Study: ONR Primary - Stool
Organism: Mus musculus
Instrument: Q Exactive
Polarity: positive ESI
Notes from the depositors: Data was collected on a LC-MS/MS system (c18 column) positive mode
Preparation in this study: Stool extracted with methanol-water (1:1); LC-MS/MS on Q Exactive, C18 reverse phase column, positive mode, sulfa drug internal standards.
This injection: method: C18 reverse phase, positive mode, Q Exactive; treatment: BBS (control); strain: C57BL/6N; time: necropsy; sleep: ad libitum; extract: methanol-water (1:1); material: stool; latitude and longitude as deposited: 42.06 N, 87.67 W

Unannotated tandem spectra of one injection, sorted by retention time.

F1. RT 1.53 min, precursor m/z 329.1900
329.192/100%
251.186/7%
191.199/7%
153.062/7%
110.071/11%
86.096/11%
73.009/6%
73.003/5%
60.005/5%

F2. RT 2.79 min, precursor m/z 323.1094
323.109/100%
248.064/12%
211.105/13%
178.861/7%
110.072/7%
89.087/7%
88.070/7%
86.096/10%
84.081/14%
70.065/12%
50.922/5%

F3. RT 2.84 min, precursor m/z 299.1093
299.110/100%
227.139/14%
138.054/16%
86.096/14%
84.081/28%
70.065/10%

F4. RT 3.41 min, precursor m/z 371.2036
371.203/100%
353.194/2%
139.036/1%
84.081/1%
75.004/1%
70.066/1%
68.881/1%
64.979/1%
53.974/1%

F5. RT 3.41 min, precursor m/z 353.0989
353.099/100%
156.076/3%
115.864/2%
84.081/2%
81.070/2%
75.978/2%
67.068/1%
54.940/1%

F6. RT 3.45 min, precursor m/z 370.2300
370.227/100%
351.214/2%
110.071/3%
84.081/3%

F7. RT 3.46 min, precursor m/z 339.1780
339.178/100%
321.161/6%
109.101/7%
84.081/8%
81.968/6%

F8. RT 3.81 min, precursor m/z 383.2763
383.278/100%
365.191/6%
315.047/6%
301.154/8%
96.917/5%
84.081/6%
67.054/5%
64.942/4%

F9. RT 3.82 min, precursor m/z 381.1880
381.184/100%
363.177/9%
214.021/6%
184.805/6%
177.055/12%
173.161/6%
144.101/5%
134.109/5%
131.085/5%
95.085/11%
94.955/5%
83.086/5%
81.070/7%
70.066/6%
55.949/5%

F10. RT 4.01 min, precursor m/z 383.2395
383.239/100%
321.203/12%
294.276/7%
180.957/7%
135.852/7%
133.101/6%
84.081/6%
74.899/6%

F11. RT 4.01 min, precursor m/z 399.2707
399.274/100%
337.271/4%
303.816/2%
107.085/3%
81.070/3%
70.065/2%

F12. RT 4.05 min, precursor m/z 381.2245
381.224/100%
259.826/5%
96.064/4%
93.070/6%
81.070/4%

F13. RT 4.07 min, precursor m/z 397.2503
379.247/92%
325.702/67%
306.378/58%
270.893/63%
236.201/100%
181.112/62%
173.988/58%
97.101/57%
95.086/68%
84.081/63%
81.070/74%
70.065/60%
67.055/57%

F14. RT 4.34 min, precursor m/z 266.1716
266.172/100%
119.085/6%
95.085/8%
84.081/5%
81.070/17%
71.054/5%
67.054/6%

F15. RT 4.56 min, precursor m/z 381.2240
381.224/100%
363.302/6%
362.287/7%
306.139/4%
283.202/4%
267.118/5%
249.139/4%
121.101/6%
109.101/7%
105.070/3%
84.081/6%
81.070/7%
72.081/7%
70.065/7%
55.055/3%
53.900/3%

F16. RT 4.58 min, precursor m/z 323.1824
323.181/100%
305.173/6%
247.038/5%
193.122/9%
125.096/5%
123.080/8%
109.101/8%
107.085/7%
97.101/7%
95.086/13%
93.070/12%
82.107/5%
81.070/6%
67.054/5%

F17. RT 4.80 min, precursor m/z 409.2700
409.265/100%
185.132/9%
133.101/10%
121.101/9%
96.044/9%
95.085/15%
79.877/6%
71.049/7%

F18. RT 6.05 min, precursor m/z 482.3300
482.333/100%
268.129/11%
194.190/12%

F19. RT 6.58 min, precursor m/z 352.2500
352.253/100%
335.168/21%
314.760/5%
283.845/5%

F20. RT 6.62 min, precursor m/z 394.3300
394.328/100%
374.111/6%
353.175/7%
335.165/11%
279.827/6%

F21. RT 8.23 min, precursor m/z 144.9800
144.982/4%
121.966/100%
103.955/11%
62.929/20%

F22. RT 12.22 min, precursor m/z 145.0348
122.019/100%
121.966/25%
104.008/3%
97.007/7%
84.960/16%
62.929/4%

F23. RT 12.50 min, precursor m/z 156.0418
156.042/92%
142.967/12%
140.951/5%
137.964/3%
132.959/14%
131.974/34%
130.063/18%
127.855/3%
115.964/22%
114.965/13%
113.963/81%
96.938/4%
90.948/35%
74.097/15%
73.938/12%
72.937/100%
